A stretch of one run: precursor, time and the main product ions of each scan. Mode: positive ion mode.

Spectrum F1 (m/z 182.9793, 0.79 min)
(90.9527 0.135)
(103.0791 0.265)
(113.9544 0.227)
(131.9688 0.188)
(138.0855 0.250)
(141.9668 0.250)
(142.1047 0.092)
(142.9547 0.204)
(144.9652 0.158)
(150.0506 0.250)
(158.9836 0.215)
(159.9716 1.000)
(160.9838 0.088)
(165.0522 0.188)
(165.0740 0.212)
(165.1039 0.261)
(177.9514 0.242)
(177.9839 0.235)

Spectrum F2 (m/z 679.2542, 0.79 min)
(337.1029 0.408)
(338.1045 0.100)
(339.1255 0.030)
(365.1314 1.000)
(366.0799 0.030)
(366.1346 0.273)
(367.1203 0.034)

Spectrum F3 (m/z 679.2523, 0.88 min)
(337.0446 0.031)
(337.1026 0.493)
(338.1080 0.105)
(365.0736 0.062)
(365.1349 1.000)
(366.1407 0.229)
(367.1469 0.037)

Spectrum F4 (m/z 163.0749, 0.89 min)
(96.9927 0.190)
(105.0295 1.000)
(105.1003 0.238)
(145.1253 0.495)

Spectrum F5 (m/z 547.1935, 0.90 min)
(233.0769 0.211)
(337.0138 0.038)
(337.1008 1.000)
(338.1062 0.184)
(339.1121 0.072)

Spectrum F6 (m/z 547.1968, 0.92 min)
(233.0765 0.151)
(234.0869 0.044)
(302.0003 0.032)
(337.1053 1.000)
(338.1037 0.241)

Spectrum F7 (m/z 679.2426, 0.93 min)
(243.0807 0.042)
(246.9686 0.039)
(336.1925 0.031)
(337.1059 0.722)
(337.2832 0.030)
(337.7156 0.031)
(338.1107 0.190)
(339.1099 0.034)
(365.1347 1.000)
(366.1402 0.297)
(367.1270 0.034)
(432.0739 0.030)
(445.2190 0.045)

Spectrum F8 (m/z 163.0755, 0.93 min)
(98.0377 0.183)
(105.0353 0.524)
(106.0318 0.163)
(163.0778 1.000)

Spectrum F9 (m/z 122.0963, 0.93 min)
(103.0550 0.160)
(105.0462 0.139)
(105.0684 0.339)
(105.0911 0.048)
(106.0788 0.124)
(122.0983 1.000)

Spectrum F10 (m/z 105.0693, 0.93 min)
(105.0335 0.766)
(105.0718 1.000)

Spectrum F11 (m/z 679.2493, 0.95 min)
(337.1076 0.509)
(338.1067 0.085)
(339.1146 0.061)
(365.1366 1.000)
(366.1398 0.227)

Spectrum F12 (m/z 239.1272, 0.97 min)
(83.0882 0.104)
(95.0630 0.081)
(105.0279 0.173)
(163.0520 0.313)
(163.0770 1.000)
(164.0800 0.216)
(228.0304 0.101)

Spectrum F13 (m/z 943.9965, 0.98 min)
(293.0680 0.078)
(293.1709 0.103)
(367.7837 0.060)
(369.1166 0.036)
(419.1000 0.073)
(424.4832 0.082)
(457.1282 0.087)
(472.7806 0.064)
(580.9440 0.076)
(600.0259 0.060)
(694.6707 0.062)
(741.8438 0.033)
(754.9640 0.080)
(783.8357 0.053)
(789.8728 0.080)
(790.9975 0.062)
(936.9517 0.036)
(943.9880 1.000)

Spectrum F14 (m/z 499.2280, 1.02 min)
(159.1068 0.126)
(166.9021 0.107)
(181.0153 0.059)
(183.1388 0.096)
(233.0819 0.144)
(249.0612 0.050)
(261.0475 0.144)
(261.1158 0.235)
(261.1650 0.110)
(263.1626 0.094)
(264.1361 0.176)
(299.0075 0.112)
(299.1055 0.116)
(315.0793 0.128)
(337.1155 0.329)
(338.0580 0.098)
(338.1234 0.078)
(357.1410 0.112)
(365.1324 1.000)
(366.1077 0.185)
(366.1408 0.386)
(384.0748 0.048)
(411.1272 0.091)
(453.2798 0.119)
(455.3020 0.098)
(460.1604 0.048)
(481.1677 0.062)
(481.3312 0.116)
(496.9564 0.071)
(497.2530 0.084)

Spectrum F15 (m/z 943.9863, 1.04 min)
(321.1907 0.103)
(354.8794 0.082)
(362.9981 0.148)
(431.0777 0.072)
(489.8697 0.049)
(612.1718 0.049)
(657.9644 0.078)
(718.4972 0.050)
(728.9584 0.072)
(777.9996 0.056)
(921.9660 0.066)
(926.8788 0.072)
(943.9953 1.000)

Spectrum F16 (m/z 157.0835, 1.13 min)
(97.0190 0.084)
(139.0752 0.063)
(157.0827 1.000)

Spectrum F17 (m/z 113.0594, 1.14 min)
(95.0412 0.167)
(113.0600 1.000)

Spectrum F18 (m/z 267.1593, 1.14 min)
(88.9675 0.182)
(110.1084 0.158)
(110.9720 0.175)
(153.0297 0.088)
(155.0709 0.189)
(163.1450 0.175)
(204.1393 0.296)
(207.1583 0.199)
(209.0968 0.115)
(215.8563 0.074)
(242.0455 0.175)
(243.0393 0.118)
(245.0422 0.168)
(249.2116 0.172)
(251.2334 0.165)
(263.0828 0.246)
(267.1573 1.000)

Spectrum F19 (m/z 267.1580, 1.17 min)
(94.9670 0.440)
(95.0847 0.160)
(97.0657 0.810)
(99.0687 0.420)
(123.0605 0.430)
(160.9935 0.580)
(165.1287 0.530)
(169.1279 0.550)
(173.0485 0.380)
(182.0276 0.380)
(194.1065 0.510)
(216.0534 0.690)
(223.0607 0.460)
(225.0923 0.530)
(228.0340 0.380)
(244.0285 0.470)
(249.1560 1.000)
(263.0490 0.320)

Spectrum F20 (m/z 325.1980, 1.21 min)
(149.1143 0.224)
(171.1798 0.211)
(179.0008 0.172)
(182.0790 0.228)
(183.0955 0.181)
(191.1473 0.216)
(195.0947 0.159)
(196.1032 0.047)
(205.0318 0.185)
(226.0274 0.116)
(227.1436 0.211)
(257.0909 0.224)
(293.1659 0.159)
(323.0782 0.147)
(323.1347 0.409)
(323.2606 0.159)
(325.1993 1.000)

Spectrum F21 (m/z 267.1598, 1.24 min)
(88.9555 0.167)
(127.0764 0.167)
(131.9668 0.197)
(146.0972 0.220)
(167.0265 0.170)
(169.1434 0.170)
(180.0153 0.102)
(182.0182 0.076)
(188.1310 0.163)
(207.0540 0.246)
(209.0488 0.186)
(210.1202 0.114)
(229.0600 0.133)
(233.1541 0.140)
(234.9942 0.224)
(248.1015 0.076)
(249.1420 0.318)
(251.2024 0.144)
(259.1197 0.140)
(261.0069 0.205)
(262.0408 0.189)
(265.3042 0.125)
(267.1611 1.000)

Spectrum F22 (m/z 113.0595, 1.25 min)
(113.0357 0.077)
(113.0584 1.000)

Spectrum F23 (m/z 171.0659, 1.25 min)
(84.9614 0.113)
(101.0606 0.538)
(111.0415 0.547)
(125.9876 0.217)
(126.0940 1.000)
(139.0344 0.547)
(143.1072 0.170)
(154.0855 0.472)
(169.0543 0.481)

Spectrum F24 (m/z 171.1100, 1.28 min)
(81.0666 0.274)
(93.0717 0.175)
(98.0771 0.228)
(98.1006 0.347)
(107.0793 0.288)
(111.0817 0.231)
(126.0956 0.867)
(127.0885 0.067)
(139.0341 0.305)
(150.0077 0.158)
(153.0963 0.158)
(154.0397 0.116)
(154.0858 1.000)
(155.0849 0.274)
(171.1102 0.593)

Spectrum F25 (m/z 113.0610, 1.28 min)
(112.1144 0.226)
(113.0388 0.187)
(113.0625 1.000)
(113.3924 0.042)

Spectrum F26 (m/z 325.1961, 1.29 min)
(137.0883 0.283)
(139.1133 0.263)
(154.1229 0.205)
(157.0855 0.239)
(169.0186 0.176)
(183.1000 0.337)
(186.1597 0.200)
(193.0918 0.239)
(195.0923 0.263)
(197.1130 0.337)
(207.0152 0.205)
(215.0240 0.195)
(232.0898 0.166)
(255.1153 0.146)
(263.1076 0.190)
(265.1627 0.332)
(265.2394 0.098)
(265.2732 0.268)
(266.2611 0.283)
(268.0412 0.283)
(325.1933 1.000)

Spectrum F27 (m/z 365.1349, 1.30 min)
(86.0957 0.016)
(118.0423 0.011)
(132.0888 0.012)
(143.0996 0.013)
(160.9519 0.017)
(164.0756 0.018)
(167.0693 0.011)
(174.1235 0.009)
(176.9358 0.012)
(183.1012 0.046)
(193.0953 0.142)
(194.0836 0.015)
(195.0981 0.011)
(195.1633 0.012)
(199.0501 0.011)
(201.0950 0.008)
(207.0565 0.005)
(209.0635 0.009)
(213.1210 0.009)
(214.0428 0.011)
(231.1699 0.008)
(233.0797 0.043)
(241.1243 0.012)
(243.0973 0.015)
(265.1523 0.009)
(276.2001 0.006)
(295.0855 0.008)
(304.0851 0.010)
(309.1795 0.009)
(320.1071 0.010)
(339.2145 0.023)
(348.1172 0.009)
(357.2366 0.009)
(365.1329 1.000)

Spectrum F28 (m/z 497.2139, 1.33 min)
(137.1574 0.031)
(151.1553 0.031)
(184.0952 0.034)
(261.0299 0.047)
(261.1133 0.068)
(287.0144 0.052)
(325.2007 0.057)
(337.0179 0.059)
(337.0987 1.000)
(338.0418 0.054)
(338.0866 0.102)
(338.1143 0.187)
(339.1978 0.042)
(365.1104 0.046)
(365.1436 0.045)

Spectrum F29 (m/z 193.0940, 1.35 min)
(94.0633 0.039)
(152.0492 0.013)
(168.9740 0.074)
(193.0918 1.000)

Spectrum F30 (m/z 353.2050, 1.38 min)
(163.9644 0.035)
(172.1343 0.031)
(183.0753 0.041)
(183.0987 0.280)
(184.1057 0.065)
(193.0219 0.046)
(193.0919 1.000)
(194.0865 0.099)
(195.0307 0.038)
(195.0880 0.111)
(207.1444 0.052)
(238.1081 0.038)
(263.1141 0.036)
(271.1133 0.070)
(291.1652 0.058)
(293.1599 0.058)
(303.1865 0.030)
(305.1389 0.061)
(351.1186 0.052)
(351.1969 0.085)
(351.2556 0.034)

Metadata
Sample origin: Homo sapiens
Mass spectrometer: maXis
Sample: treatment: decomposition of donor body outdoors; material: skin swab; method: reverse phase C18, positive ESI, maXis II; extract: 80% methanol; clinical group: deceased
Dataset: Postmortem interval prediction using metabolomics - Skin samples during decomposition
